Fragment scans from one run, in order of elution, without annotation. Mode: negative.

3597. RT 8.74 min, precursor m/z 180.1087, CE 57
Ion m/z, Height (%)
136.0994, 100
180.1087, 2

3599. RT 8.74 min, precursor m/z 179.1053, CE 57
Ion m/z, Height (%)
136.0994, 100
135.0961, 3

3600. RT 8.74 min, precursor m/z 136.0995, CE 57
Ion m/z, Height (%)
136.0994, 100
87.0750, 1
89.0910, 1

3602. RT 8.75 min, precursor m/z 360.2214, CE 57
Ion m/z, Height (%)
136.0994, 100
180.1086, 33
179.1053, 30
135.0963, 2

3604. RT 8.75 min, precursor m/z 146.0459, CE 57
Ion m/z, Height (%)
102.0561, 100
128.0354, 35
146.0457, 18
103.0594, 17
129.0386, 6
135.9280, 4

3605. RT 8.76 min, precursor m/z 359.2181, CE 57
Ion m/z, Height (%)
136.0995, 100
179.1053, 64
135.0962, 10
178.1021, 3
180.1086, 3

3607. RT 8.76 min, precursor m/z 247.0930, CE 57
Ion m/z, Height (%)
136.0993, 100
179.1052, 52
193.2421, 6
73.0145, 6

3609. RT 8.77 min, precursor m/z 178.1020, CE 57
Ion m/z, Height (%)
136.0993, 100
135.0962, 16
136.1245, 2

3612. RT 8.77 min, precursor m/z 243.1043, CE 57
Ion m/z, Height (%)
61.9883, 100
184.9710, 3
51.3638, 3
78.2528, 3
212.5738, 2

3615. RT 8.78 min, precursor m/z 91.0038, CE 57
Ion m/z, Height (%)
81.1514, 100
70.7793, 98
54.4249, 97
53.1348, 96
52.9577, 91

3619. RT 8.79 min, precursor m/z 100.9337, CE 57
Ion m/z, Height (%)
99.9258, 100
100.9259, 5
99.9469, 1
100.9327, 1
100.9460, 1
100.9607, 1

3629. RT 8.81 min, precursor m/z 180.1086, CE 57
Ion m/z, Height (%)
136.0994, 100

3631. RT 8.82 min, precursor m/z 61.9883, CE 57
Ion m/z, Height (%)
61.9883, 100

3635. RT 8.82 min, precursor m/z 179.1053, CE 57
Ion m/z, Height (%)
136.0994, 100
135.0961, 4

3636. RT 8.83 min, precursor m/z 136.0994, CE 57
Ion m/z, Height (%)
136.0994, 100
87.0748, 2
97.9709, 1
76.0307, 1
78.0327, 1

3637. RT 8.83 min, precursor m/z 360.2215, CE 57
Ion m/z, Height (%)
136.0994, 100
180.1087, 38
179.1051, 36
135.0965, 3

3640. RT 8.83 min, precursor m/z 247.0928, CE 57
Ion m/z, Height (%)
136.0994, 100
179.1053, 49
218.0490, 9
135.0956, 5
75.0975, 3

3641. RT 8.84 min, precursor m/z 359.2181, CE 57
Ion m/z, Height (%)
136.0994, 100
179.1053, 80
135.0960, 9
180.1087, 6
178.1021, 4
136.1248, 3
245.7778, 2

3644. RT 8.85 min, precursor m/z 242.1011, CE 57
Ion m/z, Height (%)
61.9883, 100
131.0828, 8
217.7845, 6
166.8824, 3
112.9742, 3
69.9759, 2

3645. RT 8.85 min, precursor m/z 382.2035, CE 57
Ion m/z, Height (%)
136.0995, 100
180.1087, 29
179.1053, 29
382.2012, 3
194.7670, 2

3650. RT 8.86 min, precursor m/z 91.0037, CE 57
Ion m/z, Height (%)
51.0013, 100
51.5349, 97

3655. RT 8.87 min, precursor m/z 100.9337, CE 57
Ion m/z, Height (%)
100.9332, 100
90.8827, 44

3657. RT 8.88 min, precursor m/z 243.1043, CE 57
Ion m/z, Height (%)
61.9883, 100
131.0823, 8
148.9887, 5
60.8965, 4

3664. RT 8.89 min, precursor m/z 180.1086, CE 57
Ion m/z, Height (%)
136.0994, 100

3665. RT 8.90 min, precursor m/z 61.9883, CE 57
Ion m/z, Height (%)
61.9883, 100

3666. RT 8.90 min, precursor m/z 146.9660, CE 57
Ion m/z, Height (%)
61.9883, 100
103.0594, 11
129.0386, 5
123.9466, 5
102.9488, 4
87.9257, 3

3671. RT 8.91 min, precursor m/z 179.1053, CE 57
Ion m/z, Height (%)
136.0994, 100
135.0959, 3

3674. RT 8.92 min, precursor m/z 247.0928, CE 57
Ion m/z, Height (%)
136.0995, 100
179.1053, 41
82.9405, 4
135.0966, 4
204.0860, 4
136.1254, 3
121.9594, 3
123.8907, 3

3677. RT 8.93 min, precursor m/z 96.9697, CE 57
Ion m/z, Height (%)
78.9591, 100
96.9697, 13
79.9575, 3

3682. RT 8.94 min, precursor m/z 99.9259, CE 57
Ion m/z, Height (%)
99.9259, 100
98.3361, 2
90.9753, 1

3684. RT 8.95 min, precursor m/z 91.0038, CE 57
Ion m/z, Height (%)
63.6497, 100
71.7857, 99
73.8246, 96
62.5247, 88

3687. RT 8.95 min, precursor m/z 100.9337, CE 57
Ion m/z, Height (%)
85.9132, 100
50.0707, 86

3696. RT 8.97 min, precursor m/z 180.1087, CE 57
Ion m/z, Height (%)
136.0994, 100

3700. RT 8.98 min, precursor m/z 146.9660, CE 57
Ion m/z, Height (%)
61.9883, 100
123.9459, 3
102.9485, 3
103.0591, 2

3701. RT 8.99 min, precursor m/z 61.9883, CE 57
Ion m/z, Height (%)
61.9883, 100

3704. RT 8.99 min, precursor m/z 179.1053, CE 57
Ion m/z, Height (%)
136.0994, 100
135.0964, 3

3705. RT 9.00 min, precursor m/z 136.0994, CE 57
Ion m/z, Height (%)
136.0994, 100
99.9257, 16
100.9258, 7
90.9408, 5

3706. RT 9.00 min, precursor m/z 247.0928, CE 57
Ion m/z, Height (%)
136.0995, 100
179.1052, 46
140.9097, 5
53.9076, 4

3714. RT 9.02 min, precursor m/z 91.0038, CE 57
Ion m/z, Height (%)
67.4575, 100
62.2526, 93
65.4006, 91
62.8845, 86

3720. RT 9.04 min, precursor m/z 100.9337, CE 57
Ion m/z, Height (%)
100.9332, 100
58.9556, 68

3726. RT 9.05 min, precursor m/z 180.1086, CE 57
Ion m/z, Height (%)
136.0994, 100
180.1075, 2
137.0961, 2
78.9590, 2

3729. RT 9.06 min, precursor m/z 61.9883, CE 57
Ion m/z, Height (%)
61.9883, 100

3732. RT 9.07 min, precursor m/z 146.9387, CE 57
Ion m/z, Height (%)
61.9883, 100
123.9467, 4
102.9490, 4

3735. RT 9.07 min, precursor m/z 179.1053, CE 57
Ion m/z, Height (%)
136.0994, 100
78.9592, 4
135.0966, 3

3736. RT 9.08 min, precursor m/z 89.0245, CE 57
Ion m/z, Height (%)
89.0247, 100
50.0586, 13
82.0229, 13
77.9629, 13
60.9142, 13
78.0765, 13
55.8924, 13
72.0318, 12
81.0125, 12
70.9175, 12
85.9786, 11
66.0355, 11
54.8982, 10
56.8961, 10

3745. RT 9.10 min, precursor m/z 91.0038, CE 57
Ion m/z, Height (%)
57.2701, 100
77.9966, 93
55.9969, 87

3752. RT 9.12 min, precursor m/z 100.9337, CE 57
Ion m/z, Height (%)
100.9332, 100
80.8749, 51
87.8906, 50

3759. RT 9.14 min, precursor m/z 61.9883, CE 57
Ion m/z, Height (%)
61.9883, 100

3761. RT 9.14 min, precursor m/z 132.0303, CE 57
Ion m/z, Height (%)
88.0405, 100
132.0309, 20
115.0036, 19
89.0436, 12
71.0138, 11
86.0610, 10

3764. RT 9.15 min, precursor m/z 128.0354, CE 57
Ion m/z, Height (%)
128.0354, 100
82.0296, 3

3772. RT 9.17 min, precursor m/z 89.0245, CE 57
Ion m/z, Height (%)
89.0245, 100
84.2793, 14
73.5812, 12

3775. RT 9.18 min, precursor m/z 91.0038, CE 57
Ion m/z, Height (%)
77.4563, 100
55.8714, 99
73.8572, 90

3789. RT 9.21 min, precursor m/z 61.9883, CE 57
Ion m/z, Height (%)
61.9883, 100

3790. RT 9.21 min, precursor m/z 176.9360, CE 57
Ion m/z, Height (%)
78.9591, 100
158.9254, 16
176.9359, 16

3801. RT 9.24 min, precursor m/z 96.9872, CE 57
Ion m/z, Height (%)
78.9591, 100

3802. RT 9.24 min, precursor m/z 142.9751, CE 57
Ion m/z, Height (%)
76.5027, 100
65.4397, 95
119.9171, 94
89.0965, 91
66.1070, 86

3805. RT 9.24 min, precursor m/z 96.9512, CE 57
Ion m/z, Height (%)
78.9591, 100

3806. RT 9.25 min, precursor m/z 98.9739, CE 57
Ion m/z, Height (%)
80.9633, 100
78.9591, 38
98.9739, 19

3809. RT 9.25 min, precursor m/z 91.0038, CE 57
Ion m/z, Height (%)
66.1059, 100
83.1595, 98

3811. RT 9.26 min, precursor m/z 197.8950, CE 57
Ion m/z, Height (%)
197.8952, 100
78.9591, 76
117.9290, 7
100.9259, 3

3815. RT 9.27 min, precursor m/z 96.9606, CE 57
Ion m/z, Height (%)
78.9591, 100

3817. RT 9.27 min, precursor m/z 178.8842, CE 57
Ion m/z, Height (%)
78.9591, 100
80.9634, 6
136.0994, 4

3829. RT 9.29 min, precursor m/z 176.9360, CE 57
Ion m/z, Height (%)
78.9591, 100
158.9255, 17
176.9359, 17

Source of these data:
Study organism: Eggerthella lenta
Acquired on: Thermo Q Exactive HF hybrid Orbitrap
Run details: time: 56; arg group: HR; material: Bacterial culture supernatant; sample: HR_2243_TP4i_1; time point: TP4
Dataset: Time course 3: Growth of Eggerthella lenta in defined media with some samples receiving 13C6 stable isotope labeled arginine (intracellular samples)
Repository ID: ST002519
